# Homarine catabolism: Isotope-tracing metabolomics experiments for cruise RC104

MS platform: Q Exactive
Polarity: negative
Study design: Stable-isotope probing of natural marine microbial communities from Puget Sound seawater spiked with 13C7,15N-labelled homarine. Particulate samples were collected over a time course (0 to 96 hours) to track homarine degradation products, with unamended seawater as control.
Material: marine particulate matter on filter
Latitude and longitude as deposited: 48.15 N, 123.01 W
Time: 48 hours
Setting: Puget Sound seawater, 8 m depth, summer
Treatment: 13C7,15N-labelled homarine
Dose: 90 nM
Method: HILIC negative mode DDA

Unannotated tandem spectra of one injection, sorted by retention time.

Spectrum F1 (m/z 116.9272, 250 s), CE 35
# m/z (Th),INTENSITY
73.0282,7
90.0085,6
99.9245,200
116.9273,999

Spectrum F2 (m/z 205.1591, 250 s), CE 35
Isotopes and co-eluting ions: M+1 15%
# m/z (Th),INTENSITY
56.9945,45
59.9840,9
79.9561,5
166.0533,35
189.1282,7
205.1592,999

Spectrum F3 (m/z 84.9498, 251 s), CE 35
# m/z (Th),INTENSITY
68.9550,49
84.9499,999

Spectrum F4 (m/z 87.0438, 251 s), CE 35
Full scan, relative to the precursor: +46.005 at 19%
# m/z (Th),INTENSITY
52.4444,24
66.4290,23
72.4430,26
79.1952,18
80.4621,24
87.0439,999

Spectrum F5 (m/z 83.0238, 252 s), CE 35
# m/z (Th),INTENSITY
66.9580,335
83.0238,999

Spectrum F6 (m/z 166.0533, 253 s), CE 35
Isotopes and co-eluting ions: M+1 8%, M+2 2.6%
# m/z (Th),INTENSITY
79.9561,468
80.9639,39
166.0535,999

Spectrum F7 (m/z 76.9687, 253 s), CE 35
# m/z (Th),INTENSITY
59.9661,36
59.9840,33
76.9688,999

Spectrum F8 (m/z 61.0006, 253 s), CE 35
# m/z (Th),INTENSITY
60.9919,999

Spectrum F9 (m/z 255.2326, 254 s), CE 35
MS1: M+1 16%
# m/z (Th),INTENSITY
255.2328,999

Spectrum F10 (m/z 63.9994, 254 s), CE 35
# m/z (Th),INTENSITY
62.7351,12
63.9613,54
63.9914,999
63.9994,370

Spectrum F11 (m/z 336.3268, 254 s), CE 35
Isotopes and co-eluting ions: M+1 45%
# m/z (Th),INTENSITY
58.0285,31
84.9497,24
254.9066,31
274.8817,34
318.8875,45
336.3272,999

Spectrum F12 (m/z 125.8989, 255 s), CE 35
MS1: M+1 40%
# m/z (Th),INTENSITY
59.0652,30
88.0013,33
98.9366,39
125.8988,999

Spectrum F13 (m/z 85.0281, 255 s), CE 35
# m/z (Th),INTENSITY
68.9550,999
85.0282,530

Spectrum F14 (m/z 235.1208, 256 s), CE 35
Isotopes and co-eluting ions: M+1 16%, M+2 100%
# m/z (Th),INTENSITY
149.0965,10
177.0913,328
190.0992,34
202.0866,8
203.0710,12
207.1387,38
216.1025,16
217.0868,35
217.1102,52
218.0944,146
220.0976,51
220.1458,24
235.1211,999

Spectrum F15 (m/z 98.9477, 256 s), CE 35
# m/z (Th),INTENSITY
79.1101,6
82.9529,23
98.9478,999

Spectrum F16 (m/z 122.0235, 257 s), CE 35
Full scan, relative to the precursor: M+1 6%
# m/z (Th),INTENSITY
90.0466,64
94.0285,67
100.8550,65
100.8693,67
122.0236,999

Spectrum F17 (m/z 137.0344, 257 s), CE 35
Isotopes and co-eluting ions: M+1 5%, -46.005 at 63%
# m/z (Th),INTENSITY
65.9973,22
66.0337,26
79.9562,32
93.0446,999
137.0346,181

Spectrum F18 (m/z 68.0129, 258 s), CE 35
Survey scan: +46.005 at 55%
# m/z (Th),INTENSITY
50.0024,402
50.5926,10
55.8767,10
63.5758,10
65.9973,36
68.0129,999

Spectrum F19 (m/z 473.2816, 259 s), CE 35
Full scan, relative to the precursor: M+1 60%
# m/z (Th),INTENSITY
63.8957,8
96.0916,7
157.9899,7
205.1594,71
211.1998,7
377.3454,7
457.2499,41
473.2826,999

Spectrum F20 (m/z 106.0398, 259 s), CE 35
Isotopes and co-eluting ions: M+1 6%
# m/z (Th),INTENSITY
59.9953,31
64.0180,109
65.0133,141
79.0290,10
106.0398,999

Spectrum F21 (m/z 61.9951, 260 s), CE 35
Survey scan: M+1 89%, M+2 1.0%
# m/z (Th),INTENSITY
60.9919,7
61.9871,999
61.9952,346

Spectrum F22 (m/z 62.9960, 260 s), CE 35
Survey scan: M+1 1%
# m/z (Th),INTENSITY
62.9961,999

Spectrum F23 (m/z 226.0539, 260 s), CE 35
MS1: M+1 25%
# m/z (Th),INTENSITY
57.0334,999
61.9872,145
63.9613,36
64.9692,48
92.0493,84
93.0334,52
116.9851,38
138.8636,33
141.0006,263
149.1685,36
156.0116,940
173.9601,35
191.0164,34
226.0540,656

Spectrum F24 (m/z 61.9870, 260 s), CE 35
# m/z (Th),INTENSITY
61.9871,999
61.9952,340

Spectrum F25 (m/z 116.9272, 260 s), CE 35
# m/z (Th),INTENSITY
73.0282,7
90.0084,10
99.9246,192
116.9273,999

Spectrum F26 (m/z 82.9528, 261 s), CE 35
# m/z (Th),INTENSITY
66.9580,57
82.9529,999

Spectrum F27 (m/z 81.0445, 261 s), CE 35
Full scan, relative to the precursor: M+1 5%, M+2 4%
# m/z (Th),INTENSITY
64.0180,52
65.0133,200
78.9578,9
81.0446,999

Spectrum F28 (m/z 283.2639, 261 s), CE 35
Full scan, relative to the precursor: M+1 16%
# m/z (Th),INTENSITY
283.2641,999

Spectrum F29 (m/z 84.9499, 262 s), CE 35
# m/z (Th),INTENSITY
68.9551,50
84.9500,999

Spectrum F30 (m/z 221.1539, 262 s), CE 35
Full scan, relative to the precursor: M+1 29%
# m/z (Th),INTENSITY
56.9946,9
59.0126,7
63.9866,7
71.0490,8
73.0395,18
76.0012,5
78.9846,11
121.0285,7
127.0756,6
147.0441,7
164.0834,8
198.1614,6
207.1383,7
221.1543,999

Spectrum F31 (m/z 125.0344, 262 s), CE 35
# m/z (Th),INTENSITY
63.9160,343
69.0331,320
75.0991,327
77.9342,303
78.9925,336
96.9586,377
102.9674,321
125.0344,999

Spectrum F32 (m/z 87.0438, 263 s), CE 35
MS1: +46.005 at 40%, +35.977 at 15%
# m/z (Th),INTENSITY
52.9125,25
58.9160,24
87.0439,999

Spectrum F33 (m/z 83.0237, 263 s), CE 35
# m/z (Th),INTENSITY
66.9580,469
83.0238,999

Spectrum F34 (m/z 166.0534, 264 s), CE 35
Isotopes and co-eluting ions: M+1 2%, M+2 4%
# m/z (Th),INTENSITY
79.9561,473
80.9639,35
166.0535,999

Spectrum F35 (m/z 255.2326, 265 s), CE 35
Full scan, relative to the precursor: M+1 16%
# m/z (Th),INTENSITY
255.0884,8
255.2327,999

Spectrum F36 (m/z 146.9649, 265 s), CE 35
# m/z (Th),INTENSITY
50.0325,20
61.9871,999
91.0290,21
105.0446,64
106.0398,45
119.0239,43
120.0556,26

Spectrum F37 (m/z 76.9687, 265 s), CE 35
# m/z (Th),INTENSITY
59.9661,34
59.9841,27
76.9688,999

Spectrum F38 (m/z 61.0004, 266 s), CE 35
# m/z (Th),INTENSITY
60.9919,999

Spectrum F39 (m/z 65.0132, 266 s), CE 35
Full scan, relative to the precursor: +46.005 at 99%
# m/z (Th),INTENSITY
50.0523,5
65.0133,999

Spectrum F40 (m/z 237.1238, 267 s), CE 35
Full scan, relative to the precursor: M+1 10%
# m/z (Th),INTENSITY
69.8784,6
69.9278,7
72.9487,9
73.0492,7
150.1277,13
168.7936,6
169.2088,6
178.0951,9
193.1340,63
200.1322,6
212.8926,6
220.0786,16
233.8134,6
237.1243,999

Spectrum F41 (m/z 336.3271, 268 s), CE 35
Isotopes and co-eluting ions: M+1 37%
# m/z (Th),INTENSITY
58.0285,45
61.9872,19
62.0575,17
82.9000,21
82.9529,25
84.9498,19
236.0868,17
274.8820,35
312.8864,23
313.8492,17
318.8876,28
329.2918,20
336.3272,999

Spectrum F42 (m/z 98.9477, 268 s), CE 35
# m/z (Th),INTENSITY
76.9267,6
82.9529,18
98.9478,999

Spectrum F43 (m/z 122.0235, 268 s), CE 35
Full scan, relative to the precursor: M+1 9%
# m/z (Th),INTENSITY
61.9870,82
79.0290,176
81.0444,117
94.0286,134
95.0238,93
109.1025,74
116.0087,90
117.9358,78
122.0236,999

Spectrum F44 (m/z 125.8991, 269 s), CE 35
# m/z (Th),INTENSITY
50.0544,41
51.6461,26
53.7698,28
56.2582,29
56.3774,31
61.5904,30
62.6277,31
71.3908,30
119.3469,34
123.6636,36
125.8987,999

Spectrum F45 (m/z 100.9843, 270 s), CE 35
# m/z (Th),INTENSITY
56.9946,999
60.9918,450
72.9793,232
74.9925,646
76.0909,195
84.9501,211
91.9002,174

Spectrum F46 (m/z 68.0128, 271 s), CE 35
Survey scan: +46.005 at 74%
# m/z (Th),INTENSITY
50.0024,325
55.3910,12
60.7593,14
65.9973,31
68.0129,999

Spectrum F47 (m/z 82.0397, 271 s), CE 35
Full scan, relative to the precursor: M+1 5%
# m/z (Th),INTENSITY
54.9758,29
64.0180,42
65.9974,124
66.0086,101
66.9580,203
70.9069,29
82.0398,999

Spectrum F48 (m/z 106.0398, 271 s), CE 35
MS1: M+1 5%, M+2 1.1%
# m/z (Th),INTENSITY
59.9953,29
60.9357,7
62.9727,6
64.0181,99
65.0133,134
66.9609,6
67.0505,6
106.0399,999

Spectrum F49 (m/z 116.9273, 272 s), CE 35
# m/z (Th),INTENSITY
73.0282,9
99.9246,196
116.9274,999

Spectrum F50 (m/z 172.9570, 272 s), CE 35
# m/z (Th),INTENSITY
59.0127,34
65.0133,29
67.0290,28
71.0127,41
78.9177,24
83.0491,132
90.9702,23
91.0290,26
94.9794,25
111.0439,21
119.0242,37
127.1117,26
129.0545,25
129.1024,29
132.0555,115
132.9834,23
146.0351,29
146.0715,28
154.9465,999
172.9571,370

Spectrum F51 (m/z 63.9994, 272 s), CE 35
# m/z (Th),INTENSITY
59.0593,23
61.9393,24
63.9994,999

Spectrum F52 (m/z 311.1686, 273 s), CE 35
# m/z (Th),INTENSITY
56.9559,10
59.9600,9
64.0762,13
82.9529,25
119.9901,10
158.8778,12
162.9590,13
166.0533,34
183.0114,149
184.0193,25
188.9387,75
188.9904,11
202.9278,14
204.9129,48
206.9492,37
296.9339,12
311.1688,999

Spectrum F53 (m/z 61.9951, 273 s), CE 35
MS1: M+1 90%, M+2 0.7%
# m/z (Th),INTENSITY
60.9919,6
61.9871,999
61.9952,322

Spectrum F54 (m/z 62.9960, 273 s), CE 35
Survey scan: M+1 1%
# m/z (Th),INTENSITY
62.9961,999

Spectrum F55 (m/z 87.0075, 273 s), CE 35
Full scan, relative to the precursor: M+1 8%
# m/z (Th),INTENSITY
54.9314,106
58.0310,121
58.0330,110
60.9828,134
87.0075,999

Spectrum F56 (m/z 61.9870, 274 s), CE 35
# m/z (Th),INTENSITY
60.9919,6
61.9872,999
61.9952,334

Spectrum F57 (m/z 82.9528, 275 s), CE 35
# m/z (Th),INTENSITY
66.9580,54
82.9529,999

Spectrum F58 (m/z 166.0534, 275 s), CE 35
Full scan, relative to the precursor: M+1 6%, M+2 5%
# m/z (Th),INTENSITY
79.9562,467
80.9640,42
166.0536,999

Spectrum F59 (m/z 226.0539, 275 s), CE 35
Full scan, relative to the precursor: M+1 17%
# m/z (Th),INTENSITY
51.9000,37
53.9857,29
57.0334,747
61.9872,162
63.9613,43
64.9690,34
92.0493,94
99.8737,38
141.0007,245
156.0116,999
191.0835,31
207.1692,31
226.0544,606

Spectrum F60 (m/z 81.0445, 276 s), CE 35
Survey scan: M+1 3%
# m/z (Th),INTENSITY
64.0180,51
65.0133,192
81.0445,999

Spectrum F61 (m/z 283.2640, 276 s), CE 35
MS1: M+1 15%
# m/z (Th),INTENSITY
283.2639,999

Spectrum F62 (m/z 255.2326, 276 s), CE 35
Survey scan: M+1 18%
# m/z (Th),INTENSITY
218.2695,6
255.2327,999

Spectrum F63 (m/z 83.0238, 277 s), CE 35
# m/z (Th),INTENSITY
66.9580,337
83.0238,999
